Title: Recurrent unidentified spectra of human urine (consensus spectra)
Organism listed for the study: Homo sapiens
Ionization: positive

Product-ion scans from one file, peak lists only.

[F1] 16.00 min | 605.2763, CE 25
```text
103.0390, int 1
429.1452, int 1
605.2758, int 100
```

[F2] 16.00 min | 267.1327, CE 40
```text
84.0808, int 9
130.0858, int 4
134.0959, int 100
161.1066, int 20
162.0906, int 24
197.1276, int 9
```

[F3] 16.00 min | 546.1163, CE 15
```text
370.0836, int 100
546.1159, int 97
```

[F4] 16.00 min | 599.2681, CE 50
```text
119.0011, int 10
145.0168, int 15
163.0275, int 50
177.0430, int 13
189.0431, int 51
203.0588, int 7
207.0537, int 44
233.0693, int 100
247.0851, int 10
251.0799, int 18
259.0851, int 11
277.0956, int 40
303.1114, int 7
321.1221, int 9
```

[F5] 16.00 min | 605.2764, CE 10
```text
605.2757, int 100
```

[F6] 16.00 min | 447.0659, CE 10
```text
367.1091, int 1
429.1863, int 1
447.0657, int 100
```

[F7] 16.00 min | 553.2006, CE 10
```text
170.0602, int 2
298.0523, int 2
325.1752, int 1
478.1684, int 11
553.1999, int 100
```

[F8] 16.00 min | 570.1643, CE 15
```text
178.2259, int 2
211.0757, int 22
300.0691, int 33
332.0953, int 100
```

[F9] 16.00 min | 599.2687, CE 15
```text
599.2666, int 100
```

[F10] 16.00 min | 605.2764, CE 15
```text
605.2758, int 100
```

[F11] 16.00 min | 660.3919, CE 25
```text
114.0665, int 100
```

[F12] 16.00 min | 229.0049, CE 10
```text
158.9880, int 3
186.9827, int 9
188.0210, int 6
201.0097, int 100
201.1255, int 3
206.0313, int 4
211.1326, int 5
211.1690, int 3
229.0049, int 52
```

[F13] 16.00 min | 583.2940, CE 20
```text
233.0267, int 2
294.0795, int 4
322.0746, int 18
407.1636, int 15
470.1115, int 1
498.1066, int 5
583.2938, int 100
```

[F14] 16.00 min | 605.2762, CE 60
```text
107.0082, int 48
118.9718, int 30
131.0081, int 48
149.0186, int 27
151.0343, int 100
193.0449, int 37
195.0605, int 86
237.0712, int 25
239.0868, int 91
243.1205, int 36
265.1022, int 23
283.1129, int 32
287.1467, int 56
605.2758, int 48
```

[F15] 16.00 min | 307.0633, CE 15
```text
276.0208, int 100
307.0632, int 13
```

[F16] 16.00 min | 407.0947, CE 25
```text
181.0092, int 24
199.0199, int 99
229.0823, int 41
230.0860, int 61
231.0617, int 100
231.0976, int 34
231.1117, int 41
232.0953, int 11
249.1064, int 11
288.0902, int 9
342.9197, int 17
360.9309, int 7
367.0370, int 12
407.0959, int 15
```

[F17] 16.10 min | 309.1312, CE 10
```text
56.9985, int 2
85.0764, int 1
86.0149, int 1
122.0736, int 1
133.0860, int 2
192.8343, int 1
194.7890, int 2
278.0280, int 3
285.7594, int 2
291.0893, int 2
307.2133, int 1
309.1317, int 100
```

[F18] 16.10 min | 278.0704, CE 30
```text
56.9649, int 9
177.0226, int 31
181.0176, int 12
193.0540, int 20
195.0331, int 15
210.0441, int 8
211.0280, int 10
211.0647, int 24
219.0333, int 66
229.0748, int 13
237.0440, int 92
255.0546, int 100
255.0907, int 9
273.0649, int 24
```

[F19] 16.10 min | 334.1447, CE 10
```text
184.8560, int 2
269.8707, int 2
274.9510, int 2
292.8878, int 2
292.9240, int 4
292.9926, int 2
293.9218, int 4
311.0423, int 2
311.1173, int 8
316.1201, int 3
316.1388, int 4
316.2296, int 2
324.7696, int 2
334.1463, int 100
```

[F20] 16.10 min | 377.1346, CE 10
```text
171.0800, int 3
199.0206, int 2
201.0525, int 3
201.1023, int 100
335.1167, int 2
336.1124, int 2
377.1335, int 12
```

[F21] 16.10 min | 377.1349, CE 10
```text
102.0546, int 3
164.9109, int 3
171.0804, int 3
201.0524, int 8
201.1024, int 100
216.1122, int 3
232.9569, int 3
237.0103, int 3
269.0248, int 3
276.9315, int 3
335.1151, int 3
336.1114, int 3
359.1497, int 4
```

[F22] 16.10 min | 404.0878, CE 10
```text
53.9584, int 1
55.9615, int 1
82.0395, int 2
107.9056, int 1
193.1228, int 9
211.1333, int 4
223.9575, int 1
240.8493, int 1
254.8707, int 1
260.2958, int 1
275.0256, int 3
285.9862, int 2
404.0899, int 100
```

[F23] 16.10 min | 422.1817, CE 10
```text
81.8921, int 2
110.9332, int 3
117.8670, int 2
164.0849, int 3
170.0602, int 9
229.1446, int 3
245.1287, int 3
246.1492, int 81
381.0078, int 4
387.1641, int 3
391.0546, int 3
399.0184, int 14
411.2839, int 3
422.1814, int 100
```

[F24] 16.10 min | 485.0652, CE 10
```text
86.9815, int 1
154.9823, int 1
266.3057, int 1
290.3565, int 1
294.2798, int 1
327.0424, int 2
369.0534, int 6
381.0552, int 2
425.0805, int 2
425.1132, int 2
439.0603, int 2
444.0816, int 2
463.6666, int 1
485.0649, int 100
```

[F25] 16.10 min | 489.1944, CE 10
```text
57.0855, int 1
118.9029, int 2
213.1228, int 5
256.0632, int 2
261.9956, int 2
299.0850, int 2
313.1626, int 10
396.7059, int 2
448.0728, int 2
459.1065, int 2
468.3056, int 2
489.1939, int 100
```

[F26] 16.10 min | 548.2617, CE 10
```text
102.0150, int 1
132.8905, int 1
223.8408, int 2
336.7196, int 2
336.7744, int 2
340.7167, int 2
342.0299, int 1
474.9855, int 1
488.0625, int 8
489.0651, int 2
495.1250, int 2
548.2614, int 100
```

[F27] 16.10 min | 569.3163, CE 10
```text
53.9800, int 4
95.0080, int 4
133.9293, int 6
162.9495, int 5
226.9832, int 6
246.1102, int 5
321.8396, int 5
332.0951, int 17
381.0858, int 5
397.4274, int 5
548.2181, int 5
561.8173, int 5
561.9634, int 6
569.3146, int 100
```

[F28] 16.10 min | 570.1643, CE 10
```text
66.9864, int 2
211.0749, int 7
241.2761, int 2
300.0689, int 14
332.0952, int 100
570.1656, int 2
```

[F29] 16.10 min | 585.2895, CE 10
```text
90.0242, int 4
113.9291, int 4
178.2277, int 13
313.9555, int 4
333.0969, int 4
363.4059, int 4
366.8152, int 4
393.1975, int 4
448.7825, int 3
471.2607, int 4
503.4516, int 4
547.6332, int 5
566.6155, int 4
585.2891, int 100
```

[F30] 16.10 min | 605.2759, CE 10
```text
51.0652, int 2
61.9742, int 2
103.9324, int 2
141.9785, int 2
184.9942, int 2
189.9637, int 2
205.7639, int 2
342.1741, int 2
383.7352, int 2
384.0096, int 2
394.3580, int 2
459.0252, int 2
605.2747, int 100
```

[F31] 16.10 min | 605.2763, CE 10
```text
51.0235, int 2
63.0611, int 4
73.9778, int 4
112.8864, int 4
129.0058, int 4
163.9356, int 4
220.8114, int 4
285.3561, int 2
300.1396, int 4
468.4250, int 5
531.1614, int 5
572.2450, int 5
605.2755, int 100
```

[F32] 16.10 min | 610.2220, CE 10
```text
195.0180, int 6
213.8651, int 6
227.9807, int 5
298.0511, int 10
311.7322, int 6
340.7373, int 5
352.0637, int 10
374.9760, int 5
400.1636, int 5
427.0945, int 39
443.0360, int 5
499.0646, int 5
535.1868, int 7
610.2199, int 100
```

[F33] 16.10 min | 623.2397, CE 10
```text
84.0227, int 3
132.9279, int 3
186.1547, int 3
216.2239, int 3
247.2940, int 3
303.0765, int 3
304.0083, int 3
304.8569, int 3
418.8384, int 3
466.3529, int 3
561.3113, int 5
562.3146, int 12
563.3181, int 9
623.2396, int 100
```

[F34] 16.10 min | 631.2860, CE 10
```text
97.0230, int 5
150.8960, int 5
163.1405, int 4
267.8471, int 5
328.1498, int 6
358.6598, int 6
358.8228, int 5
446.4554, int 6
533.0558, int 5
545.5235, int 5
576.3424, int 5
585.2797, int 100
602.9153, int 6
631.2845, int 8
```

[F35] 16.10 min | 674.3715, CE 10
```text
63.9507, int 5
114.0664, int 100
189.8902, int 7
362.2654, int 6
480.4609, int 6
537.7615, int 5
561.3113, int 15
648.1235, int 7
674.3693, int 45
```

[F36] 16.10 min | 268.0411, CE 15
```text
136.0616, int 5
165.0907, int 8
178.2266, int 12
226.0189, int 17
226.8748, int 8
240.0457, int 100
244.8852, int 27
245.0695, int 15
245.1067, int 5
247.0721, int 6
256.0779, int 11
262.8949, int 5
263.0810, int 4
268.0405, int 26
```

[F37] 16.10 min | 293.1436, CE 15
```text
149.0238, int 4
170.0604, int 2
213.0916, int 7
228.9155, int 2
233.8888, int 1
247.1336, int 1
251.9002, int 1
269.8732, int 2
269.9123, int 2
271.1304, int 1
275.0928, int 1
275.1263, int 11
275.2015, int 1
293.1443, int 100
```

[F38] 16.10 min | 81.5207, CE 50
```text
53.0387, int 4
54.0339, int 4
56.9649, int 30
63.9425, int 100
64.9424, int 4
67.0418, int 8
```

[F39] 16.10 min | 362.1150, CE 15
```text
118.9594, int 1
130.0499, int 1
140.1237, int 1
170.0599, int 2
178.2248, int 1
185.0821, int 1
214.2459, int 1
273.0616, int 1
293.0573, int 3
316.1230, int 1
318.0533, int 4
339.0752, int 1
344.1371, int 1
362.1151, int 100
```

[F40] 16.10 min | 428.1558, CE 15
```text
69.9266, int 1
95.9766, int 1
108.0212, int 1
215.1562, int 1
231.0062, int 1
251.1264, int 7
252.0211, int 1
252.1231, int 39
346.1311, int 2
348.1287, int 2
355.2535, int 1
397.0412, int 7
405.0970, int 2
428.1564, int 100
```

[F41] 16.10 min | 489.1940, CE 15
```text
55.0393, int 4
213.1232, int 14
234.0700, int 4
243.1331, int 6
259.0274, int 5
261.1436, int 8
313.1622, int 65
328.9033, int 6
358.1595, int 5
400.1446, int 4
430.0826, int 6
443.1373, int 5
447.0351, int 4
489.1936, int 100
```

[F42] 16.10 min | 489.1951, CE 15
```text
50.9028, int 3
54.8984, int 2
60.0322, int 2
115.0605, int 2
137.1326, int 2
143.9316, int 2
190.8784, int 3
213.1236, int 4
280.8761, int 3
313.1623, int 62
340.9311, int 4
376.3477, int 2
433.1222, int 4
489.1943, int 100
```

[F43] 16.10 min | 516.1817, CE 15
```text
55.8960, int 3
86.9442, int 2
144.0679, int 2
170.0603, int 7
178.2284, int 8
201.9458, int 3
302.7473, int 3
373.7120, int 3
439.1853, int 3
443.3205, int 2
456.0068, int 3
490.3315, int 3
516.1812, int 100
```

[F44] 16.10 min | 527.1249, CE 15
```text
122.9632, int 1
152.1429, int 1
170.0604, int 13
178.2277, int 4
276.7836, int 2
283.0395, int 11
301.0496, int 9
351.1094, int 11
358.0718, int 19
406.1421, int 3
522.4622, int 2
527.1243, int 100
```

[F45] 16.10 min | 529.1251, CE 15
```text
102.9858, int 3
148.8838, int 5
156.0664, int 4
164.2090, int 5
333.8192, int 3
353.2148, int 13
388.3878, int 4
437.1110, int 4
449.2297, int 8
469.0924, int 64
487.1036, int 100
488.0637, int 62
495.5690, int 5
529.1252, int 27
```

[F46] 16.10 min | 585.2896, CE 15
```text
170.0602, int 9
178.2281, int 7
213.9906, int 5
251.1488, int 4
332.3748, int 4
341.0680, int 7
358.2099, int 4
407.4892, int 5
464.1835, int 6
478.1467, int 4
541.5875, int 5
547.6536, int 5
550.7508, int 5
585.2890, int 100
```

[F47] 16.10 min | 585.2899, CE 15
```text
74.0651, int 3
88.9114, int 3
95.1048, int 3
144.9638, int 3
170.0602, int 5
178.2257, int 9
341.0686, int 4
399.1816, int 3
418.1436, int 5
421.7121, int 3
464.1827, int 9
483.1743, int 3
559.4264, int 3
585.2886, int 100
```

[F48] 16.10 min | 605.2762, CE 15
```text
86.1144, int 2
87.9881, int 2
88.9890, int 2
124.0206, int 2
178.2253, int 8
216.2385, int 2
230.2299, int 2
342.6534, int 2
429.1450, int 3
483.7762, int 2
524.7550, int 1
551.0545, int 2
574.3737, int 2
605.2751, int 100
```

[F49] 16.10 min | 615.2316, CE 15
```text
84.1029, int 5
95.8844, int 6
118.8605, int 6
144.8230, int 6
167.9142, int 5
178.2245, int 16
221.9245, int 6
418.9876, int 6
490.3434, int 7
512.7831, int 5
520.0557, int 6
569.5134, int 6
579.6493, int 5
615.2315, int 100
```

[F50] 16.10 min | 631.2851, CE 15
```text
60.0130, int 3
82.9307, int 4
115.0208, int 3
115.1253, int 5
125.9980, int 5
178.2283, int 13
266.7436, int 5
296.1637, int 3
538.9296, int 4
585.2804, int 100
598.4955, int 5
```

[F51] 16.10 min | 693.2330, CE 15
```text
79.8759, int 3
154.0686, int 9
186.0762, int 12
204.0868, int 100
314.1202, int 3
432.3018, int 3
523.4745, int 3
525.4748, int 3
540.1717, int 18
556.8895, int 3
635.7130, int 3
675.8088, int 3
```

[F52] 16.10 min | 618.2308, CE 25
```text
66.0886, int 8
80.9477, int 7
131.9797, int 7
178.2278, int 16
185.7898, int 7
401.0137, int 7
440.3480, int 7
461.0156, int 8
542.3497, int 6
556.5577, int 8
558.6913, int 7
572.1979, int 7
588.0024, int 7
618.2300, int 100
```

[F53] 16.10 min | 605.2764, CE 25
```text
58.9753, int 3
70.9889, int 3
116.8434, int 3
208.1943, int 3
400.9115, int 2
429.1445, int 18
449.1500, int 1
482.4291, int 2
540.3984, int 2
582.7015, int 3
605.2753, int 100
```

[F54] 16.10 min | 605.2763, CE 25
```text
72.1028, int 4
73.9262, int 3
135.1077, int 5
178.2250, int 12
179.9111, int 4
214.0169, int 5
250.1743, int 5
392.9025, int 5
429.1469, int 18
450.2351, int 7
455.8364, int 4
485.0672, int 5
511.4494, int 5
605.2755, int 100
```

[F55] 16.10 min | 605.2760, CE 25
```text
59.0638, int 1
62.9267, int 2
254.2478, int 2
295.7205, int 2
354.4117, int 2
429.1458, int 13
487.5514, int 2
494.8984, int 2
546.5937, int 2
575.4276, int 2
576.8850, int 2
593.6404, int 2
605.2750, int 100
```

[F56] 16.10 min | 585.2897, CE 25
```text
150.0506, int 2
166.8292, int 2
170.0604, int 12
178.2151, int 3
189.1251, int 2
191.1271, int 2
208.1925, int 2
314.8498, int 2
340.1648, int 2
341.0684, int 4
362.9194, int 2
418.1446, int 5
464.1828, int 6
585.2888, int 100
```

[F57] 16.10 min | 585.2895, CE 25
```text
53.0714, int 2
72.9116, int 4
152.0710, int 5
159.9549, int 4
170.0600, int 19
253.9517, int 2
273.8945, int 5
296.0500, int 2
360.2646, int 2
418.1431, int 6
464.1824, int 6
484.0157, int 5
527.8093, int 3
585.2886, int 100
```

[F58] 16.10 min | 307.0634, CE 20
```text
276.0210, int 100
307.0639, int 3
```

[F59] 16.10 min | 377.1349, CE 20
```text
136.0481, int 7
171.0801, int 3
200.0709, int 4
201.0524, int 10
201.0740, int 7
201.1022, int 100
279.9905, int 2
303.0910, int 2
313.0967, int 4
317.1064, int 3
333.8172, int 2
335.1170, int 6
336.0797, int 2
351.4064, int 2
```

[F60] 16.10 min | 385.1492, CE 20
```text
209.1153, int 100
269.1065, int 2
281.0947, int 4
297.1017, int 3
325.0971, int 4
362.0919, int 3
385.1476, int 14
```

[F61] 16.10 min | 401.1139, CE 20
```text
225.0798, int 18
225.1097, int 13
225.1473, int 17
243.0681, int 18
243.0905, int 54
261.1014, int 13
267.0906, int 100
285.0786, int 57
285.1010, int 26
297.0787, int 16
313.0739, int 10
325.0739, int 9
341.0904, int 22
401.1133, int 17
```

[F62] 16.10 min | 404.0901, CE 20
```text
178.2278, int 14
214.9180, int 14
232.9289, int 13
246.0658, int 28
251.9679, int 7
274.0616, int 22
284.0829, int 10
288.0771, int 100
300.0769, int 40
316.0736, int 20
328.0728, int 26
344.0673, int 8
374.0772, int 6
404.0889, int 80
```

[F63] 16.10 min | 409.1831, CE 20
```text
76.0342, int 1
131.9764, int 2
141.0721, int 1
146.0080, int 1
199.0211, int 6
233.0808, int 7
233.0920, int 2
233.1150, int 26
234.1129, int 3
293.0670, int 2
344.9947, int 1
367.0169, int 8
387.1497, int 1
409.1831, int 100
```

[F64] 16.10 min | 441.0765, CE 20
```text
61.0397, int 2
114.0664, int 3
159.1169, int 5
178.0322, int 27
265.0531, int 2
265.1058, int 4
265.1407, int 3
283.0845, int 4
325.0949, int 2
330.0800, int 8
361.1220, int 100
400.0563, int 4
410.0364, int 6
441.0782, int 33
```

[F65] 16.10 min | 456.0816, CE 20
```text
236.0601, int 21
240.0200, int 4
248.0246, int 12
254.0712, int 26
276.0233, int 10
280.0502, int 20
294.0307, int 13
317.2124, int 5
322.0621, int 12
334.0616, int 12
352.0722, int 100
376.1413, int 22
396.0617, int 6
438.0734, int 11
```

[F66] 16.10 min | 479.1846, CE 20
```text
89.0319, int 2
136.0757, int 2
154.0865, int 2
168.1021, int 100
267.1756, int 3
285.1855, int 3
303.0886, int 8
303.1198, int 4
303.1362, int 4
316.1544, int 2
321.1009, int 3
327.2177, int 2
398.7265, int 2
479.1848, int 43
```

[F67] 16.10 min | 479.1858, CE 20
```text
113.0516, int 2
136.0756, int 6
168.1020, int 100
267.1754, int 4
285.1861, int 3
303.0889, int 7
303.1205, int 5
303.1363, int 3
303.1596, int 3
316.1553, int 5
321.1027, int 4
347.0923, int 3
419.1040, int 2
479.1849, int 44
```

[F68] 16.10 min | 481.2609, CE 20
```text
166.0868, int 2
180.1022, int 4
203.0710, int 2
245.1654, int 4
304.1561, int 3
305.1013, int 3
305.1379, int 3
305.1581, int 5
305.1869, int 22
313.7885, int 2
398.4084, int 2
421.1207, int 2
470.9496, int 2
481.2633, int 100
```

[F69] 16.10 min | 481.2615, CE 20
```text
77.8968, int 1
93.8726, int 1
142.1528, int 1
178.2251, int 2
180.2204, int 1
185.9210, int 1
203.0702, int 2
288.1353, int 1
304.1545, int 2
305.1378, int 2
305.1591, int 3
305.1861, int 3
462.5471, int 1
481.2627, int 100
```

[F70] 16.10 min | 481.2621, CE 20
```text
97.9663, int 2
114.0661, int 2
178.2249, int 5
180.1022, int 2
282.9058, int 2
287.2007, int 4
301.8747, int 2
305.1360, int 2
305.1573, int 3
305.1869, int 9
402.3198, int 2
408.3122, int 2
434.8670, int 2
481.2624, int 100
```

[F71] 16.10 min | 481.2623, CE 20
```text
168.1019, int 3
196.0111, int 1
203.0706, int 4
216.9161, int 2
218.2131, int 2
304.1555, int 2
305.1368, int 3
305.1870, int 2
395.8009, int 2
401.1257, int 2
405.0400, int 2
420.9849, int 2
425.4016, int 2
481.2629, int 100
```

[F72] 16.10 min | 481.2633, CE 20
```text
101.8529, int 1
168.1021, int 2
169.1054, int 2
178.2293, int 2
203.0704, int 4
219.9202, int 1
251.9757, int 1
305.1590, int 3
305.1863, int 3
318.9602, int 1
324.7351, int 1
377.4382, int 1
447.0960, int 2
481.2629, int 100
```

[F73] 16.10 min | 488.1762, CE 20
```text
231.1000, int 2
259.0948, int 2
277.1055, int 100
278.1090, int 9
311.1458, int 2
311.1815, int 2
312.0884, int 2
```

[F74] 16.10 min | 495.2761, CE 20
```text
111.9157, int 2
124.0029, int 2
136.0303, int 2
139.8956, int 2
157.1804, int 2
204.8284, int 2
248.7602, int 3
274.8530, int 2
319.1169, int 5
319.1494, int 6
420.8811, int 2
439.2051, int 2
482.3003, int 2
495.2776, int 100
```

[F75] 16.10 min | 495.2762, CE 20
```text
52.8962, int 1
81.0792, int 1
95.1137, int 2
234.0732, int 3
293.1898, int 2
301.1415, int 3
319.1167, int 5
319.1497, int 9
381.7863, int 3
405.8741, int 3
440.7978, int 2
477.1733, int 3
483.2752, int 3
495.2774, int 100
```

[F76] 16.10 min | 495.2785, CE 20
```text
76.8951, int 1
92.8945, int 2
119.9199, int 1
210.1091, int 2
270.8056, int 2
319.0823, int 3
319.1185, int 2
319.1502, int 3
385.9018, int 1
414.1213, int 2
422.0626, int 2
424.6898, int 2
436.9493, int 2
495.2784, int 100
```

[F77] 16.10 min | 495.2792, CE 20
```text
70.9774, int 1
79.0223, int 2
171.9437, int 2
178.2278, int 2
191.9138, int 2
253.9410, int 1
264.0108, int 2
279.3282, int 1
316.0889, int 1
319.0811, int 3
319.1487, int 5
495.2783, int 100
```

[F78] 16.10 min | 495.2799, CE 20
```text
59.0839, int 2
79.0284, int 1
143.9153, int 2
172.9873, int 2
243.2102, int 2
289.2414, int 2
301.2257, int 2
319.1501, int 4
354.8260, int 2
369.7332, int 2
424.7646, int 2
474.5182, int 2
495.2782, int 100
```

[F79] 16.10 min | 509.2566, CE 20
```text
184.1438, int 2
207.8546, int 3
250.0584, int 3
253.0604, int 2
272.7158, int 3
297.0793, int 4
315.0913, int 8
333.2058, int 3
334.9293, int 3
338.1859, int 2
357.1003, int 3
375.1125, int 3
386.6576, int 3
509.2567, int 100
```

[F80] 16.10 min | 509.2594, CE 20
```text
73.9041, int 3
79.8720, int 3
113.9587, int 2
134.0967, int 3
178.2245, int 8
297.0789, int 4
315.0908, int 8
316.0977, int 4
326.1017, int 2
333.0995, int 3
375.1117, int 4
381.1858, int 3
422.9144, int 2
509.2570, int 100
```

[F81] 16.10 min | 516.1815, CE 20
```text
112.9401, int 3
141.9375, int 2
147.9212, int 4
157.1492, int 3
170.0605, int 19
171.8584, int 3
309.7626, int 5
315.0806, int 4
333.0287, int 4
340.1494, int 12
348.4084, int 5
351.3636, int 5
379.4498, int 5
516.1808, int 100
```

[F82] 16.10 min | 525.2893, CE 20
```text
71.0342, int 2
104.1337, int 1
171.1035, int 2
187.0446, int 2
190.0690, int 2
237.9622, int 3
282.2088, int 2
298.0766, int 2
461.1153, int 3
463.1396, int 3
477.7319, int 2
485.7998, int 2
494.9320, int 3
525.2891, int 100
```

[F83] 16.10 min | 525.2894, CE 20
```text
92.0969, int 5
109.1471, int 4
319.1414, int 3
331.0743, int 3
336.1636, int 5
413.2754, int 4
483.9074, int 4
494.6777, int 4
503.4841, int 4
525.2893, int 100
```

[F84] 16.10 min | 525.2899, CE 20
```text
58.9951, int 2
101.9759, int 2
157.8084, int 3
303.6915, int 3
304.7881, int 2
358.6666, int 3
378.6983, int 3
415.4458, int 3
431.8373, int 4
525.2894, int 100
```

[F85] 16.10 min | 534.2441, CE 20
```text
62.0371, int 1
156.0765, int 3
179.0362, int 1
180.0277, int 2
193.0941, int 1
217.9990, int 1
281.8477, int 1
338.3675, int 1
358.0975, int 3
358.9996, int 1
408.0086, int 1
491.8163, int 1
491.9429, int 1
534.2446, int 100
```

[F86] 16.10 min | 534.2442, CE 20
```text
53.0013, int 2
111.0077, int 2
161.8157, int 2
178.0320, int 4
180.0278, int 5
252.0582, int 3
534.2452, int 100
```

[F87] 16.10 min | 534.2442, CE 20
```text
156.0770, int 3
167.7985, int 2
180.0282, int 2
184.2209, int 2
225.9059, int 2
276.3236, int 2
358.0738, int 2
358.0986, int 3
377.1289, int 2
379.3742, int 2
409.3342, int 2
416.4329, int 2
457.8270, int 2
534.2448, int 100
```

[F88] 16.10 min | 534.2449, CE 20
```text
80.9506, int 2
156.0766, int 2
178.0323, int 3
180.0279, int 2
201.1648, int 2
226.8672, int 1
237.9657, int 1
342.6773, int 2
358.0988, int 3
358.1620, int 1
450.0572, int 2
488.2407, int 2
516.3354, int 2
534.2449, int 100
```

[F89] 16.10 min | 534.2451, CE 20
```text
114.0658, int 2
156.0769, int 3
164.9088, int 1
180.0280, int 2
243.0449, int 1
258.9346, int 1
334.7383, int 1
335.3745, int 1
358.1653, int 1
359.1092, int 1
406.7398, int 1
416.4805, int 1
488.2403, int 1
534.2449, int 100
```

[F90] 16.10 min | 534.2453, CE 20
```text
85.8697, int 2
90.9767, int 2
128.8864, int 2
156.0766, int 3
169.9671, int 2
180.0279, int 3
189.1345, int 2
307.0985, int 2
342.3159, int 2
358.0978, int 3
380.1483, int 2
453.6850, int 2
456.1595, int 2
534.2446, int 100
```

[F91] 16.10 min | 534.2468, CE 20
```text
65.9292, int 2
156.0768, int 3
178.0318, int 3
180.0273, int 3
280.0606, int 2
284.9931, int 2
415.3423, int 2
431.8402, int 3
443.7607, int 2
453.4150, int 2
462.0197, int 2
468.4389, int 2
488.2440, int 2
534.2456, int 100
```
